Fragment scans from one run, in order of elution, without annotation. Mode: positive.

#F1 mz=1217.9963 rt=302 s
strong (>30%): 583.324 245.113
medium (5-30%): 1032.609 941.504 888.467 887.972 828.430 827.429 638.352 584.326 555.327 472.292 455.264 373.171 355.160 342.183 246.117
weak (<5%): 1033.607 942.013 941.006 888.969 829.432 682.392 585.331 486.267 456.266 356.147 263.140

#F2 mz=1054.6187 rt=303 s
strong (>30%): 1054.621 647.339 441.307 421.172 292.129 227.175
medium (5-30%): 995.576 957.551 956.546 939.537 939.038 843.459 731.450 648.341 619.345 534.256 518.297 442.310 407.266 405.213 390.237 324.227 293.132 258.107 231.171 211.145 199.180 136.076

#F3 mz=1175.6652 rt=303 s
strong (>30%): 1152.693 1151.696 1094.676 1080.923 1080.589 1080.249 1079.917 902.840 902.507 902.172 865.142 864.812 864.473 815.790 815.455 731.451 730.953 624.410 616.372 441.307 428.287 421.174 315.204 292.128 258.109 231.170 169.133 136.077

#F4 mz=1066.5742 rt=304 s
strong (>30%): 583.323 245.113
medium (5-30%): 1032.615 977.584 933.543 902.507 828.431 827.426 815.450 729.387 728.391 682.392 639.351 638.359 584.328 537.300 472.286 456.259 455.267 441.304 427.267 421.171 355.159 342.188 340.170 308.198 246.114 197.127

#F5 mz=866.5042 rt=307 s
strong (>30%): 474.279 473.276
medium (5-30%): 638.354 572.344 475.282 376.225
weak (<5%): 862.983 834.472 639.351 537.301 409.247 377.226 360.190 342.180 308.195 279.170 245.128 228.135 217.135 200.139 195.111

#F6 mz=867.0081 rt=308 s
strong (>30%): 473.276
medium (5-30%): 638.352 474.279 376.224 342.181
weak (<5%): 865.477 834.468 572.351 537.303 475.281 409.247 377.227 360.191 308.199 279.169 245.127 228.135 217.134 200.138 195.112 120.080 70.067

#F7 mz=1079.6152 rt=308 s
strong (>30%): 473.276
medium (5-30%): 607.345 572.344 508.276 474.280 409.208
weak (<5%): 608.351 586.358 509.280 480.282 475.281 410.211 381.211

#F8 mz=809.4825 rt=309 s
strong (>30%): 474.279 473.276
medium (5-30%): 751.432 475.279 377.229 376.224 342.182 279.168 245.128 217.132
weak (<5%): 752.444 650.379 638.352 573.352 572.346 537.299 524.315 360.193 308.199 211.144 197.128 195.112 183.147 126.055 120.080

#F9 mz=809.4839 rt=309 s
strong (>30%): 474.279 473.275
medium (5-30%): 751.436 475.280 376.223 360.191 342.183 245.124 217.135
weak (<5%): 752.438 733.424 638.349 622.382 573.851 573.342 572.343 537.308 523.811 377.226 308.196 296.196 279.169 211.145 183.151 136.077 126.054 120.081 70.066

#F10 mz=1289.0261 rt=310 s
strong (>30%): 1057.539 583.324 475.222 326.171 227.103
medium (5-30%): 1059.544 1058.542 1033.609 1032.608 908.486 888.970 888.470 887.966 809.421 682.392 638.350 603.281 584.328 555.329 477.222 476.226 472.289 455.265 342.182 327.173 298.176 249.126 199.107

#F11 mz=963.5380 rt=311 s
strong (>30%): 929.000 928.497 872.453 798.423 731.456 730.957 638.351 584.330 583.323 475.221 455.264 441.307 342.183 326.170 299.206 292.129 258.107 231.170 227.103 197.128 169.133 136.075 120.082 86.097
medium (5-30%): 871.959 797.420 421.174 245.120

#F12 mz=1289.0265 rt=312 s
strong (>30%): 583.323 475.222 326.172 227.102
medium (5-30%): 1058.541 1057.540 1033.605 1032.610 888.966 888.468 887.966 638.351 603.278 584.328 555.330 477.219 476.226 472.291 455.265 344.182 342.182 327.176 308.194 298.178 296.196 249.127 217.134 199.108

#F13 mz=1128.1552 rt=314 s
strong (>30%): 1128.155 794.409 441.308 374.244 261.160
medium (5-30%): 1103.618 1094.676 1069.616 1013.070 1012.569 898.552 795.411 681.326 666.366 665.365 537.306 534.257 509.312 442.310 421.173 405.213 375.249 292.130 262.162 258.108 233.165 231.170 211.144

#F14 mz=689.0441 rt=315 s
strong (>30%): 187.108
medium (5-30%): 642.429 625.408 618.014 617.677 617.341 604.795 540.283 514.374 483.738 470.242 469.739 402.284 402.209 401.285 371.197 359.700 288.201 271.179 258.110 215.103 188.109 167.085 157.099 142.088 136.076 86.097
weak (<5%): 217.085

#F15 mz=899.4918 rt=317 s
strong (>30%): 245.113 231.170 213.161 197.127 185.165 169.133 120.080
medium (5-30%): 720.438 649.349 638.350 584.330 583.325 524.317 455.265 441.306 425.250 421.172 354.214 340.160 310.213 296.199 292.130 246.115 226.119 211.146 183.150 136.075 86.097

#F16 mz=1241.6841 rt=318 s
strong (>30%): 864.448 827.430 583.324 441.306 245.113
medium (5-30%): 1241.684 1152.693 1151.692 1132.077 1131.574 1131.075 1032.608 921.494 920.992 864.953 828.433 808.409 807.908 734.875 734.374 731.455 730.954 649.323 638.352 584.328 455.265 340.161 246.116

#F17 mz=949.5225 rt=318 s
strong (>30%): 583.323 245.113
medium (5-30%): 933.547 828.436 827.430 638.352 609.340 584.326 537.298 472.293 463.255 455.266 453.243 427.270 365.218 355.163 342.179 340.162 300.192 299.135 296.196 246.117 226.118 201.124 197.130
weak (<5%): 486.270 425.250 337.223

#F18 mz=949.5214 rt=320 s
strong (>30%): 583.325 245.114
medium (5-30%): 933.545 828.433 827.430 707.379 682.398 638.349 584.331 555.330 472.293 463.253 456.268 455.265 453.243 425.252 409.242 365.222 355.163 342.183 340.162 337.221 300.192 246.116 226.119 201.122 197.129 120.080

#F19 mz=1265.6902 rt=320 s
strong (>30%): 827.428 583.323 245.113
medium (5-30%): 1071.584 1033.613 1032.612 968.519 968.022 828.432 707.375 639.354 638.351 584.324 463.254 455.265 453.244 373.171 355.161 342.180 340.161 308.196 300.191 246.117
weak (<5%): 1034.613 829.435 682.392 555.326 537.302

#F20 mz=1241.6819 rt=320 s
strong (>30%): 827.434 583.322 344.182 245.113
medium (5-30%): 1151.688 1131.571 1131.079 1032.602 926.499 921.503 865.452 864.949 864.451 828.433 808.414 807.910 734.371 731.451 730.953 638.352 584.326 475.219 455.265 441.308 342.180 340.163 246.117 227.102

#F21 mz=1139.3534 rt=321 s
strong (>30%): 841.492 840.476 491.261 410.203 392.193 323.171 219.135 187.144 120.080
medium (5-30%): 1014.200 842.487 709.392 673.334 622.355 526.266 509.271 492.265 481.281 395.226 394.208 393.194 377.220 332.220 295.179 295.139 226.119 215.137 201.125

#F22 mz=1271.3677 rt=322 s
strong (>30%): 1057.538 1032.610 638.350 584.324 583.323 475.222 326.172 245.113
medium (5-30%): 1058.545 1033.604 933.544 926.491 871.468 868.469 827.434 682.398 639.349 537.300 477.217 476.225 455.264 453.240 409.242 344.182 340.163 308.197 296.197 227.102

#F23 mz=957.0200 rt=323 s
strong (>30%): 638.351 584.327 583.325 475.222 455.264 342.182 340.162 326.172 249.126 227.103
medium (5-30%): 933.538 908.487 871.474 868.466 867.966 834.470 809.417 537.308 507.257 476.227 453.244 365.218 296.195 245.124 235.145 226.119 217.134 199.107

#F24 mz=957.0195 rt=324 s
strong (>30%): 638.347 584.327 583.323 475.220 455.263 453.246 340.164 326.172 227.102
medium (5-30%): 934.547 933.545 908.487 868.464 867.970 834.476 809.421 609.340 507.265 476.225 365.217 342.182 296.193 249.126 245.120 235.142 226.120 199.108 150.058

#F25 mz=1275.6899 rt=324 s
strong (>30%): 1057.538 638.351 583.324 475.223
medium (5-30%): 1058.543 1033.614 1032.612 933.542 871.473 868.469 867.968 682.392 639.352 603.280 584.328 537.304 477.222 476.225 455.267 453.248 409.244 395.264 342.181 340.162 326.172 308.198 245.115 227.102

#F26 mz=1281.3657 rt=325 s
strong (>30%): 1057.537 583.324 475.224 326.171
medium (5-30%): 1058.545 1033.607 1032.611 871.469 868.469 867.965 639.350 638.352 603.285 584.325 555.331 537.300 477.223 476.227 455.266 409.247 395.266 365.219 340.160 308.197 296.196 245.116 227.103 199.108

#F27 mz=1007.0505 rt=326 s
strong (>30%): 638.354 584.326 583.326 475.225 453.245 340.162 326.173 300.191 227.103
medium (5-30%): 968.525 968.020 933.526 909.501 908.481 809.422 537.303 476.225 463.254 455.264 425.253 395.265 342.181 296.197 249.127 226.113 201.124 199.107 150.059

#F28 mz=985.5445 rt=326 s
strong (>30%): 638.349 584.323 583.325 475.223 455.264 453.244 411.222 340.162 326.171 249.126 245.116 227.101
medium (5-30%): 933.541 925.008 834.468 620.340 609.342 555.328 476.224 365.219 342.181 308.199 296.195 226.119 213.161 197.129 136.076 120.082

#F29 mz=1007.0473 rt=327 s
strong (>30%): 583.324 475.224 340.162 326.171 300.193 227.104 201.125
medium (5-30%): 968.525 933.542 809.423 707.376 638.353 609.333 584.326 537.298 476.223 463.255 455.267 453.246 365.216 342.181 327.170 296.197 249.126 226.118 199.108 197.128 150.059

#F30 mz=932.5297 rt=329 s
strong (>30%): 914.515 801.432 730.952 668.344 667.844 541.280 539.291 441.308 339.202 292.130 258.108 231.170 197.128 183.149 169.134 136.075 86.098
medium (5-30%): 915.521 731.452 688.350 616.372 615.867 557.307 421.172 410.241 324.228 310.212 211.144

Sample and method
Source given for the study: food metagenome
Mass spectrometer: maXis
Study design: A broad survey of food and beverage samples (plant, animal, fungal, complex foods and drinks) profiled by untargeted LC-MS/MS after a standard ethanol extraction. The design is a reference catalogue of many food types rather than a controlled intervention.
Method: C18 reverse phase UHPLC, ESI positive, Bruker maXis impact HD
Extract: ethanol-water (19:1)
Setting: solid material, frozen
Material: Cheese_cow_hard
Data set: GFOP - Food - Beverage - Data set 1
